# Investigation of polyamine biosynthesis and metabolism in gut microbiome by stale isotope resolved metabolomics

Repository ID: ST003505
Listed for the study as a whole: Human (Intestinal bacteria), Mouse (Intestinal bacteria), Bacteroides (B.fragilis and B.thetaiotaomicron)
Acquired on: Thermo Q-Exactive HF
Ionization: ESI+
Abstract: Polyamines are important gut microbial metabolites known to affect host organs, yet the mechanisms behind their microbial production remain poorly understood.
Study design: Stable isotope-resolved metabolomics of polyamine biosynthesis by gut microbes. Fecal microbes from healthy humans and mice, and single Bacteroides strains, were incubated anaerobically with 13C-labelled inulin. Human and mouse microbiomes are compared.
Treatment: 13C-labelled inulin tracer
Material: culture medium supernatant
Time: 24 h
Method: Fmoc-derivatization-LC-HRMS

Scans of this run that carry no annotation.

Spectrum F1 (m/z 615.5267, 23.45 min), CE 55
mz,intensity
50.903,67
68.947,64
92.932,79
137.030,81
193.838,92
218.986,100
361.223,78
471.722,86
532.994,95
602.121,79
610.086,87

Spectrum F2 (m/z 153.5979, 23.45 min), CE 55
mz,intensity
54.676,94
60.919,76
61.621,87
65.468,77
80.660,86
84.677,88
106.071,100
140.421,95

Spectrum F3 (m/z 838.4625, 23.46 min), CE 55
mz,intensity
65.463,69
76.486,67
89.120,69
197.310,79
556.151,98
637.326,100

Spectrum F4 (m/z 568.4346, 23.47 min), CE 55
mz,intensity
53.918,74
58.964,75
159.934,87
199.871,98
258.305,90
289.250,100

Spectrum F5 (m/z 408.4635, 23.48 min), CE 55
mz,intensity
53.082,66
58.310,63
59.656,60
66.781,75
85.123,71
86.229,90
97.227,70
135.627,73
138.264,72
158.953,94
180.318,67
205.715,80
295.579,100

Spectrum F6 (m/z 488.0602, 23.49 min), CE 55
mz,intensity
50.601,74
50.876,73
51.786,74
51.811,75
65.168,81
67.242,73
71.617,78
76.688,90
138.531,95
230.810,94
267.003,100
335.954,99

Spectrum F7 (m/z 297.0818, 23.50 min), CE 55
mz,intensity
62.698,87
70.125,78
71.496,78
75.909,80
81.507,86
82.127,97
83.403,88
141.370,97
169.979,100
170.652,92

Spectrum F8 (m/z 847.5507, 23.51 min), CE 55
mz,intensity
59.846,75
75.504,81
98.653,79
113.238,92
135.428,79
176.444,80
250.582,83
263.620,86
654.323,100

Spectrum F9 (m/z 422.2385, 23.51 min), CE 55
mz,intensity
62.015,100
63.068,77
128.920,87
217.142,98
392.249,96

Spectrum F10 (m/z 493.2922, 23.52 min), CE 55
mz,intensity
57.936,100
59.931,74
70.066,75
91.987,75
93.038,66
206.247,81
232.155,80
274.722,72
310.207,77
348.395,66
409.471,69

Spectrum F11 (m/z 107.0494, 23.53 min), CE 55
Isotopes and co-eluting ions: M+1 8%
mz,intensity
56.161,100

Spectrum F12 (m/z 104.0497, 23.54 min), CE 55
mz,intensity
51.663,86
56.617,75
77.101,80
77.540,86
81.475,77
84.897,96
91.219,84
93.155,100
